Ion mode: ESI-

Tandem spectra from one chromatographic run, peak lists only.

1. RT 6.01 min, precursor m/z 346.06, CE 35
210.92 100
150.85 14
165.02 13
193.01 6
211.84 6
166.23 3

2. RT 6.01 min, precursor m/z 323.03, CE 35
210.95 100
279.98 29
96.95 8
211.89 6
151.00 4
193.03 4
280.94 3
138.94 2
231.91 2

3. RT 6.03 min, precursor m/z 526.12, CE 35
345.98 100

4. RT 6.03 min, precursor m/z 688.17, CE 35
345.94 100
361.97 5

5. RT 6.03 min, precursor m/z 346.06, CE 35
210.91 100
164.97 29
150.91 10
192.93 7
211.98 6

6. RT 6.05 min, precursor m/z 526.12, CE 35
345.98 100
493.01 2

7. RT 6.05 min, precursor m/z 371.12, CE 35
191.01 100

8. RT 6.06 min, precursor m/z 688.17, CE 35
345.96 100
361.98 9

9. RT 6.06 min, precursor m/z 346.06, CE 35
210.88 100
165.01 20
192.99 10
150.91 8
211.87 7
134.94 3
328.91 2

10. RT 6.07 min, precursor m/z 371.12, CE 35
190.99 100

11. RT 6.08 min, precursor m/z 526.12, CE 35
345.93 100
493.13 82
506.96 58
478.87 54
317.00 32
387.95 25
494.02 23
386.89 22
426.92 17
495.20 16
393.18 15
251.01 14
394.11 9
345.05 9
348.96 8
362.13 8
279.04 7
208.89 6

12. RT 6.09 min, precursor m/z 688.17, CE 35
345.99 100
362.02 25
344.81 5
548.91 4
347.16 3
363.18 3
549.69 3

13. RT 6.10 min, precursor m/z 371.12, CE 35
191.03 100

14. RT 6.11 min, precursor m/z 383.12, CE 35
191.00 100

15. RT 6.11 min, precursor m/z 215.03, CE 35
178.89 100
180.00 5
161.01 5
143.00 2
118.96 2

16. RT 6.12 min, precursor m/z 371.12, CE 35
191.01 100

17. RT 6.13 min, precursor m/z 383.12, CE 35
190.98 100
366.10 3

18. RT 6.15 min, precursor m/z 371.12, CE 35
191.00 100

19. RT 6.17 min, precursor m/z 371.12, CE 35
190.98 100

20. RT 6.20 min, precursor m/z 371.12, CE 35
191.00 100
335.07 2
190.04 2

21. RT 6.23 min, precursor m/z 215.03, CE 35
178.93 100
160.82 6
180.00 5
196.89 3
131.98 2
142.92 2

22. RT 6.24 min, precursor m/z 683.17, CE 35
553.98 100
306.04 64
376.01 54
409.97 44
664.95 31
554.99 15
246.97 13
271.95 13
666.16 10
254.07 10
451.06 7
411.10 7
577.13 6
523.74 6
376.95 5
307.10 5
213.01 5
520.10 4

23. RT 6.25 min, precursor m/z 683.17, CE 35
554.04 100
305.97 72
409.93 48
375.90 42
665.01 40
246.98 17
555.07 16
272.09 14
649.13 10
307.12 10
254.07 9
666.10 9
451.10 8
410.94 7
519.96 6
577.10 6
376.99 6
248.98 5

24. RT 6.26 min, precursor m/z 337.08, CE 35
276.95 100
278.01 12
157.02 3
174.96 3

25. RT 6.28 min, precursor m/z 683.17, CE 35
554.04 100
306.05 56
409.95 46
376.06 46
665.05 36
555.03 23
246.99 13
336.97 11
411.08 10
272.05 9
254.09 9
322.05 8
346.15 8
307.07 6
576.92 6
451.02 6
393.97 5
649.06 5

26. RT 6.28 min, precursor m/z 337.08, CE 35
277.01 100
278.08 11
174.98 5
156.93 3

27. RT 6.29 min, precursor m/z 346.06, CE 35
210.92 100
211.96 7

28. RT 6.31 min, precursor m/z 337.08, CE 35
276.99 100
174.90 14
278.08 10
156.99 2
112.97 2

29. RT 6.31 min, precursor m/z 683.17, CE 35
321.98 100
554.07 43
305.97 33
375.99 25
409.98 23
664.94 16
323.11 14
337.06 13
346.05 8
577.85 8
577.03 7
272.11 6
555.11 6
665.92 5
246.95 5
662.91 4
254.15 4
307.00 4

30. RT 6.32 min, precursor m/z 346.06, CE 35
210.94 100
211.92 5
